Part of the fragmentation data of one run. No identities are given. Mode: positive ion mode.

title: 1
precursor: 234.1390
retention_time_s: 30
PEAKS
• 70.065 51
• 70.071 70
• 79.053 51
• 81.073 97
• 88.044 52
• 96.079 68
• 96.085 60
• 98.097 999
• 99.104 64
• 101.062 518
• 110.099 51
• 114.087 113
• 114.096 77
• 116.104 69
• 116.111 142
• 130.063 54
• 134.062 236
• 136.112 70
• 138.128 144
• 146.118 72
• 156.136 233
• 156.144 208
• 160.072 46
• 174.113 63
• 174.149 184
• 174.158 59
• 175.116 44
• 175.156 62
END

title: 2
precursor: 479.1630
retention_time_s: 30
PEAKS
• 126.054 93
• 138.055 999
• 144.066 118
• 168.066 253
• 186.074 150
• 186.083 113
• 204.088 225
END

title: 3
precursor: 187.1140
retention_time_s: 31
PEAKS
• 58.066 999
• 58.070 232
• 59.068 50
• 67.054 80
• 67.057 156
• 70.064 79
• 79.051 45
• 79.057 192
• 81.070 365
• 81.074 141
• 82.066 133
• 83.046 43
• 95.087 91
• 96.043 45
• 96.052 66
• 97.069 62
• 107.084 41
• 108.098 41
• 109.102 634
• 110.103 57
• 112.080 75
• 112.087 79
• 121.098 50
• 123.116 140
• 123.123 320
• 124.078 83
• 124.126 596
• 126.128 495
• 127.138 47
• 128.108 56
• 140.141 76
• 141.151 155
• 141.158 135
• 142.154 61
• 145.078 43
END

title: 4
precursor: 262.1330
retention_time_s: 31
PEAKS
• 96.046 90
• 97.029 161
• 98.095 46
• 112.113 77
• 115.039 81
• 127.040 67
• 130.050 233
• 130.056 78
• 130.085 41
• 144.066 249
• 156.137 71
• 162.077 108
• 174.149 58
• 226.143 45
• 244.155 999
• 245.160 81
END

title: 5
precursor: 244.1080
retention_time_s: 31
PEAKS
• 69.034 91
• 76.049 49
• 79.060 52
• 83.060 42
• 83.091 61
• 84.043 63
• 85.044 44
• 88.040 242
• 96.044 50
• 96.080 72
• 97.027 115
• 97.063 185
• 97.070 105
• 98.064 50
• 100.112 415
• 106.051 47
• 112.045 83
• 112.053 150
• 114.092 440
• 115.043 51
• 121.076 139
• 126.055 99
• 127.038 54
• 130.065 871
• 132.107 51
• 136.088 132
• 144.068 101
• 148.072 999
• 149.080 47
• 162.076 53
• 208.117 62
• 226.116 94
• 226.127 95
• 226.138 70
END

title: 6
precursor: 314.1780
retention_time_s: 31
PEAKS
• 58.067 48
• 96.080 121
• 98.062 148
• 98.068 65
• 98.096 127
• 138.128 123
• 144.067 999
END

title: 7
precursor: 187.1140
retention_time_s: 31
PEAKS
• 56.063 48
• 58.065 999
• 58.071 161
• 67.055 164
• 69.070 85
• 70.064 62
• 70.069 44
• 79.055 54
• 80.054 83
• 81.071 441
• 81.078 95
• 82.074 75
• 83.087 43
• 84.081 93
• 88.037 42
• 91.055 103
• 95.082 85
• 95.090 47
• 96.050 87
• 96.094 65
• 109.099 182
• 109.104 467
• 110.063 60
• 112.078 115
• 114.063 45
• 123.119 382
• 124.127 522
• 125.095 47
• 126.129 727
• 126.136 194
• 128.068 47
• 139.118 50
• 140.146 50
• 141.153 358
• 142.151 53
• 143.077 71
END

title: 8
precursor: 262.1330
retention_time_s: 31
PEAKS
• 83.086 68
• 96.046 101
• 97.030 199
• 102.057 51
• 112.111 80
• 115.037 63
• 115.044 98
• 126.056 44
• 127.040 81
• 130.051 357
• 130.086 50
• 144.064 127
• 144.071 87
• 156.138 74
• 162.078 80
• 244.156 999
• 245.159 184
END

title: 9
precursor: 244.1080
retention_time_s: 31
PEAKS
• 69.073 126
• 75.047 51
• 79.056 71
• 83.085 71
• 88.039 226
• 88.046 93
• 91.050 53
• 96.045 170
• 96.083 115
• 97.029 290
• 97.064 300
• 97.074 61
• 100.110 273
• 100.116 199
• 101.065 59
• 112.052 200
• 112.113 93
• 114.057 59
• 114.089 139
• 114.096 266
• 115.045 223
• 121.079 134
• 126.056 112
• 127.039 73
• 130.063 721
• 141.148 83
• 144.068 127
• 144.076 100
• 148.073 999
• 149.081 54
• 182.136 79
• 208.101 52
• 208.109 124
• 226.115 109
• 226.126 122
• 226.144 55
END

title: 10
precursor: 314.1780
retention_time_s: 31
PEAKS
• 81.072 82
• 96.081 195
• 97.092 79
• 98.060 121
• 98.096 181
• 111.096 45
• 121.102 42
• 138.125 100
• 138.131 130
• 138.140 43
• 144.066 999
• 145.065 91
• 149.066 48
• 209.106 45
END

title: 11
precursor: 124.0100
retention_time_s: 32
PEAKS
• 78.034 999
• 79.042 73
• 79.046 71
• 80.046 180
• 80.052 470
• 81.050 78
• 106.028 55
END

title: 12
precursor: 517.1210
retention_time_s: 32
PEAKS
• 112.071 224
• 114.053 234
• 155.041 377
• 197.139 357
• 220.115 214
• 226.962 214
• 233.147 204
• 256.055 214
• 257.052 214
• 257.121 204
• 258.138 204
• 258.175 214
• 268.981 194
• 272.060 337
• 301.047 255
• 307.026 510
• 314.052 194
• 327.138 184
• 329.006 184
• 329.110 184
• 341.882 204
• 341.896 184
• 354.798 316
• 369.142 204
• 371.078 316
• 384.048 234
• 420.148 296
• 445.056 337
• 445.096 234
• 445.130 999
• 446.142 306
• 458.103 214
• 476.924 204
• 486.744 255
• 487.728 194
• 515.216 214
END

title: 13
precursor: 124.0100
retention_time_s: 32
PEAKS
• 50.018 46
• 78.031 506
• 78.037 999
• 79.037 51
• 79.041 46
• 79.051 87
• 80.050 601
• 81.050 44
END

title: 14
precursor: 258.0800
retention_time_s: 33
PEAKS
• 71.087 40
• 82.068 44
• 96.046 44
• 96.085 52
• 102.055 40
• 107.084 58
• 108.084 62
• 111.040 40
• 111.048 50
• 114.066 311
• 114.087 196
• 114.093 346
• 121.105 48
• 123.022 40
• 123.058 40
• 124.089 46
• 125.010 113
• 128.076 125
• 132.001 48
• 138.129 132
• 141.072 50
• 145.142 62
• 152.112 46
• 160.070 999
• 160.088 164
• 161.072 46
• 169.071 54
• 171.069 42
• 171.082 83
• 172.135 44
• 176.096 65
• 181.065 58
• 230.115 46
END

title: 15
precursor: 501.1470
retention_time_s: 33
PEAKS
• 113.021 99
• 172.112 104
• 208.061 94
• 215.063 173
• 223.032 89
• 226.066 105
• 226.074 97
• 239.984 104
• 241.045 99
• 244.076 287
• 245.087 99
• 247.011 133
• 248.068 133
• 255.103 168
• 258.017 178
• 282.886 89
• 298.088 860
• 298.109 109
• 301.107 133
• 317.919 203
• 323.922 119
• 351.102 89
• 351.121 173
• 374.146 114
• 379.913 104
• 381.129 129
• 388.002 89
• 411.141 272
• 418.198 99
• 427.937 114
• 429.151 999
• 430.144 313
• 435.118 89
• 441.163 109
• 459.174 153
END

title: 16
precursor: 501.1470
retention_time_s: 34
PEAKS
• 83.006 85
• 110.076 123
• 126.057 142
• 130.055 85
• 138.057 269
• 171.074 165
• 190.977 90
• 208.067 193
• 215.038 118
• 226.072 415
• 244.074 94
• 256.086 94
• 275.078 118
• 292.990 99
• 298.077 85
• 298.092 387
• 302.065 165
• 306.297 85
• 321.824 85
• 326.141 137
• 351.126 321
• 381.073 123
• 391.081 99
• 411.149 123
• 429.147 999
• 429.171 177
• 430.140 184
• 430.169 113
• 435.038 85
• 437.162 99
• 440.963 278
END

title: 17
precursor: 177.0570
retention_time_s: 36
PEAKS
• 56.050 291
• 72.045 999
• 73.052 106
• 74.028 59
• 74.070 52
• 76.053 45
• 79.055 52
• 83.957 47
• 84.041 103
• 85.047 47
• 86.996 63
• 90.036 42
• 90.056 66
• 98.059 54
• 102.057 131
• 104.998 69
• 105.004 46
• 105.071 54
• 107.079 52
• 111.040 45
• 117.061 103
• 118.053 391
• 120.078 63
• 129.074 47
• 131.052 56
• 132.065 63
• 132.071 94
• 159.061 68
• 160.075 70
END

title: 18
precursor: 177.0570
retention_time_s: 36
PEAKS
• 56.048 129
• 56.053 258
• 70.065 42
• 72.043 999
• 72.049 555
• 72.071 40
• 74.024 66
• 76.031 51
• 76.051 127
• 85.080 50
• 86.059 86
• 87.045 46
• 92.056 48
• 96.048 46
• 97.033 46
• 102.054 42
• 104.065 79
• 108.078 46
• 118.048 112
• 119.054 40
• 120.087 57
• 121.080 61
• 128.032 46
• 131.060 68
• 134.096 46
• 142.115 44
• 162.050 61
END

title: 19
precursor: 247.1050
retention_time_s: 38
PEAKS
• 69.040 69
• 69.047 142
• 71.050 46
• 79.035 67
• 84.044 57
• 84.082 328
• 96.056 259
• 96.084 46
• 98.075 44
• 99.079 46
• 101.025 40
• 101.048 105
• 111.053 63
• 112.081 48
• 114.060 209
• 114.069 999
• 115.071 40
• 124.089 52
• 129.059 61
• 129.109 58
• 130.041 50
• 130.051 85
• 130.098 46
• 131.953 56
• 137.038 69
• 141.072 61
• 144.050 54
• 144.084 44
• 174.025 71
• 175.106 52
• 184.092 115
• 187.119 54
• 189.029 48
• 202.123 42
• 215.114 90
END

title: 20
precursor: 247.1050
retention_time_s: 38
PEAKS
• 69.049 107
• 71.045 53
• 82.061 51
• 83.087 53
• 84.075 103
• 84.082 232
• 94.044 124
• 96.054 342
• 96.080 98
• 98.068 47
• 102.054 49
• 111.044 56
• 112.011 45
• 114.065 999
• 114.073 753
• 114.094 51
• 115.069 109
• 117.066 45
• 122.071 45
• 124.085 45
• 124.090 115
• 125.070 45
• 128.040 68
• 128.071 49
• 128.082 47
• 130.048 49
• 130.100 70
• 131.088 126
• 141.947 68
• 146.095 160
• 157.103 53
• 172.132 49
• 184.093 51
• 201.128 49
• 215.130 167
• 233.098 51
END

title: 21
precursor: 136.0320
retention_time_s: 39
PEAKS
• 67.030 93
• 82.041 77
• 91.052 69
• 92.025 223
• 93.027 48
• 94.042 239
• 94.065 74
• 110.054 42
• 118.070 40
• 119.032 852
• 119.039 999
• 120.047 62
END

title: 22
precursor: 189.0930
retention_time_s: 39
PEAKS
• 62.000 135
• 70.066 44
• 70.069 113
• 84.082 999
• 84.959 64
• 85.087 42
• 88.039 63
• 95.055 73
• 97.038 106
• 128.102 97
• 128.108 312
• 171.051 108
• 172.137 52
END

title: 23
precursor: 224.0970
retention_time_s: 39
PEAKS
• 77.039 260
• 78.045 69
• 79.054 53
• 91.055 709
• 92.022 61
• 93.071 999
• 94.076 62
• 96.935 47
• 96.939 50
• 103.059 135
• 116.061 50
• 119.047 58
• 120.080 42
• 121.068 62
• 132.000 42
• 135.991 56
• 138.972 42
• 141.939 42
• 147.047 71
• 169.071 49
END

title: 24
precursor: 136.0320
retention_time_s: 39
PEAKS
• 67.021 62
• 67.033 57
• 92.024 118
• 92.029 49
• 94.039 73
• 94.064 43
• 119.030 250
• 119.037 999
• 121.045 60
END

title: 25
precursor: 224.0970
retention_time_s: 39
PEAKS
• 60.083 55
• 61.044 69
• 67.941 55
• 77.040 367
• 79.051 144
• 84.971 46
• 91.055 999
• 92.053 64
• 93.070 923
• 96.047 60
• 97.944 94
• 103.051 101
• 107.074 55
• 108.077 60
• 108.083 46
• 118.926 44
• 120.049 44
• 121.058 44
• 121.064 85
• 122.069 60
• 124.010 55
• 124.077 46
• 132.078 60
• 135.051 57
• 137.045 57
• 137.964 82
• 142.945 133
• 147.085 55
• 162.096 55
• 162.105 76
• 163.054 87
• 165.055 64
• 172.108 62
• 195.013 44
• 206.088 44
• 208.038 55
END

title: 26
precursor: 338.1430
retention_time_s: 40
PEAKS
• 89.044 59
• 112.036 48
• 116.052 491
• 116.059 121
• 117.054 110
• 117.066 67
• 118.078 118
• 134.058 62
• 135.076 102
• 137.046 78
• 139.037 57
• 144.067 57
• 152.088 51
• 162.054 113
• 166.050 73
• 171.068 92
• 174.066 48
• 175.124 999
• 176.130 81
• 178.087 48
• 180.061 65
• 188.041 54
• 202.139 48
• 203.017 54
• 219.950 48
• 220.917 127
• 251.972 57
• 255.106 70
• 256.968 197
• 276.075 54
• 317.309 51
END

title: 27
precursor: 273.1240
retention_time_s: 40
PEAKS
• 74.059 79
• 91.054 55
• 96.083 59
• 97.062 216
• 97.068 355
• 97.990 51
• 98.038 55
• 100.074 55
• 102.062 85
• 108.085 55
• 112.050 301
• 114.072 63
• 118.037 65
• 118.053 503
• 135.084 53
• 139.074 57
• 142.092 59
• 143.043 51
• 146.051 71
• 154.096 110
• 159.087 55
• 160.069 623
• 160.076 601
• 160.084 299
• 172.109 999
• 173.112 255
• 177.093 154
• 177.103 252
• 183.075 71
• 192.060 59
• 198.117 91
• 213.134 164
• 228.137 264
• 231.130 85
• 255.146 144
• 255.158 58
END

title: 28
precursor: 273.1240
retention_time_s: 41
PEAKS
• 69.069 56
• 72.044 76
• 72.048 181
• 74.022 80
• 74.056 92
• 74.063 75
• 76.050 309
• 76.058 77
• 95.089 63
• 96.082 100
• 97.067 183
• 100.054 52
• 102.055 55
• 112.071 53
• 114.064 65
• 114.071 131
• 116.083 94
• 118.049 157
• 131.093 95
• 135.084 96
• 139.087 59
• 149.083 68
• 154.096 145
• 154.102 119
• 160.074 999
• 161.069 72
• 172.067 55
• 172.110 940
• 177.091 76
• 177.101 373
• 198.119 162
• 228.128 106
• 228.138 111
• 231.126 64
• 232.150 72
• 255.140 215
END

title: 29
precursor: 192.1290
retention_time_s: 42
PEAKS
• 59.050 41
• 70.065 50
• 79.055 75
• 81.070 73
• 96.081 84
• 98.097 999
• 99.101 56
• 114.091 54
• 116.107 100
• 156.140 121
• 174.149 149
END

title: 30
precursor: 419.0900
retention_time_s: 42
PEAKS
• 73.020 366
• 98.063 383
• 100.086 766
• 107.994 317
• 112.088 516
• 123.004 333
• 130.048 333
• 134.042 333
• 138.127 333
• 138.980 483
• 140.049 433
• 154.962 500
• 160.060 383
• 171.005 433
• 177.089 999
• 184.044 400
• 203.067 333
• 207.067 599
• 211.028 516
• 221.057 333
• 226.999 883
• 238.114 333
• 243.036 450
• 269.983 333
• 270.124 383
• 285.959 550
• 286.088 350
• 287.082 516
• 288.133 366
• 305.145 633
• 339.082 416
• 342.143 333
• 343.085 450
• 356.077 350
• 373.170 333
• 384.112 400
END

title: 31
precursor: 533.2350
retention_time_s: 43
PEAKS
• 128.072 238
• 173.098 999
• 174.108 130
• 175.084 130
• 181.101 115
• 199.112 74
• 209.098 115
• 218.112 106
• 229.101 135
• 234.048 74
• 242.088 182
• 244.124 100
• 262.136 84
• 268.951 82
• 284.122 238
• 285.125 141
• 292.133 106
• 302.132 332
• 302.150 112
• 316.798 71
• 319.039 71
• 323.167 82
• 328.154 71
• 330.129 71
• 332.202 71
• 333.178 168
• 355.167 148
• 357.244 85
• 373.177 582
• 399.194 132
• 406.203 91
• 416.215 197
• 426.203 285
• 444.207 430
• 444.228 353
• 514.945 109
END

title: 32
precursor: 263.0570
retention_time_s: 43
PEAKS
• 56.057 57
• 69.073 59
• 82.030 57
• 84.048 66
• 96.044 68
• 96.081 48
• 102.055 247
• 103.053 50
• 110.972 50
• 111.058 50
• 112.108 45
• 126.067 54
• 127.034 45
• 129.036 68
• 130.049 999
• 130.092 52
• 131.059 186
• 132.058 57
• 146.024 64
• 150.020 84
• 151.052 59
• 153.068 147
• 159.087 48
• 161.102 43
• 170.042 43
• 174.148 43
• 177.101 50
• 184.962 45
• 185.045 45
• 188.108 54
• 194.060 43
• 200.045 48
• 235.113 57
• 236.147 84
• 245.161 274
• 253.927 45
END

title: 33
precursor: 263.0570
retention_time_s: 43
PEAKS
• 70.026 56
• 71.038 156
• 72.049 72
• 73.028 48
• 74.029 104
• 74.061 189
• 81.049 48
• 83.086 46
• 88.050 132
• 94.067 84
• 102.054 150
• 102.063 146
• 111.050 48
• 118.054 52
• 118.090 95
• 119.046 48
• 120.064 48
• 124.037 50
• 129.013 50
• 130.050 999
• 130.084 201
• 131.054 52
• 140.038 98
• 147.028 80
• 149.079 48
• 153.041 110
• 170.052 54
• 174.152 84
• 177.998 58
• 178.127 50
• 205.070 48
• 208.091 106
• 217.064 50
• 227.152 48
• 245.149 72
• 245.161 212
END

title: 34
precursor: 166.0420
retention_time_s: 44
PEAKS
• 59.045 66
• 79.028 90
• 84.960 329
• 91.054 71
• 93.051 130
• 96.053 66
• 106.060 40
• 107.025 75
• 107.068 63
• 109.080 119
• 110.033 46
• 119.062 50
• 120.080 316
• 120.091 48
• 121.045 40
• 121.055 96
• 121.088 332
• 124.051 131
• 124.057 307
• 125.049 75
• 135.025 59
• 148.050 55
• 148.072 76
• 148.101 40
• 149.048 999
• 150.055 46
• 151.065 75
END

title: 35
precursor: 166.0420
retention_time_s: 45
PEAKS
• 55.027 75
• 65.040 60
• 71.048 57
• 77.040 184
• 79.030 95
• 79.044 63
• 82.055 57
• 84.949 57
• 84.955 132
• 84.962 287
• 84.971 92
• 92.041 69
• 97.052 60
• 97.989 57
• 99.006 57
• 107.021 121
• 107.028 153
• 107.074 313
• 118.071 161
• 119.033 63
• 120.078 282
• 121.027 69
• 121.052 115
• 121.077 83
• 121.090 585
• 122.028 77
• 124.051 571
• 124.057 378
• 130.047 75
• 135.024 125
• 135.030 166
• 148.084 98
• 149.046 999
• 149.060 142
• 150.047 232
• 150.053 372
END

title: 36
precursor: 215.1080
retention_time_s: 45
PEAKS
• 58.064 101
• 68.050 56
• 70.065 319
• 96.044 102
• 98.058 226
• 98.063 369
• 99.068 59
• 100.076 331
• 100.084 157
• 110.072 58
• 112.077 999
• 113.084 42
• 114.051 119
• 118.087 45
• 128.070 422
• 156.068 312
• 187.146 130
END

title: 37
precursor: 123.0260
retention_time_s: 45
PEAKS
• 78.032 224
• 78.037 318
• 80.051 999
• 81.056 66
• 94.063 69
• 95.060 56
• 96.046 48
• 106.066 43
END

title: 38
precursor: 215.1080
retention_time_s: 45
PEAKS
• 58.066 105
• 60.087 89
• 70.066 999
• 71.048 53
• 71.073 120
• 96.044 80
• 96.049 160
• 98.058 600
• 98.067 621
• 99.063 55
• 100.078 738
• 101.084 91
• 111.057 53
• 112.010 53
• 112.075 766
• 112.091 168
• 113.024 53
• 114.052 71
• 114.059 207
• 115.065 65
• 118.087 410
• 118.093 151
• 128.071 709
• 128.083 103
• 132.903 61
• 138.889 45
• 144.041 41
• 154.994 99
• 156.066 557
• 158.082 53
• 161.110 41
• 187.145 122
• 187.158 174
• 188.146 55
• 198.110 41
END

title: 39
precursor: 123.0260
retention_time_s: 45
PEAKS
• 78.033 162
• 78.038 74
• 78.042 76
• 79.038 108
• 80.050 999
END

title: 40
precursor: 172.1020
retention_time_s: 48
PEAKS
• 59.048 210
• 59.054 148
• 70.066 349
• 77.038 177
• 79.054 103
• 79.061 112
• 80.056 148
• 81.056 479
• 81.066 115
• 82.061 185
• 82.066 546
• 84.044 292
• 84.087 209
• 84.965 112
• 86.100 141
• 91.053 190
• 94.065 367
• 94.070 133
• 95.072 258
• 96.082 999
• 97.074 123
• 97.087 198
• 106.072 181
• 112.074 141
• 112.081 132
• 113.080 239
• 113.088 468
• 114.090 529
• 114.098 127
• 115.099 179
• 120.086 108
• 121.092 404
• 136.107 96
• 136.118 470
• 139.101 135
• 154.128 246
END

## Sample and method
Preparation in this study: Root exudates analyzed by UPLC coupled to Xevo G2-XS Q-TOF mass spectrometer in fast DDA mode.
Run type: pooled QC
Title: CoverCrop RootExudates LCMS/MS DDA
MassIVE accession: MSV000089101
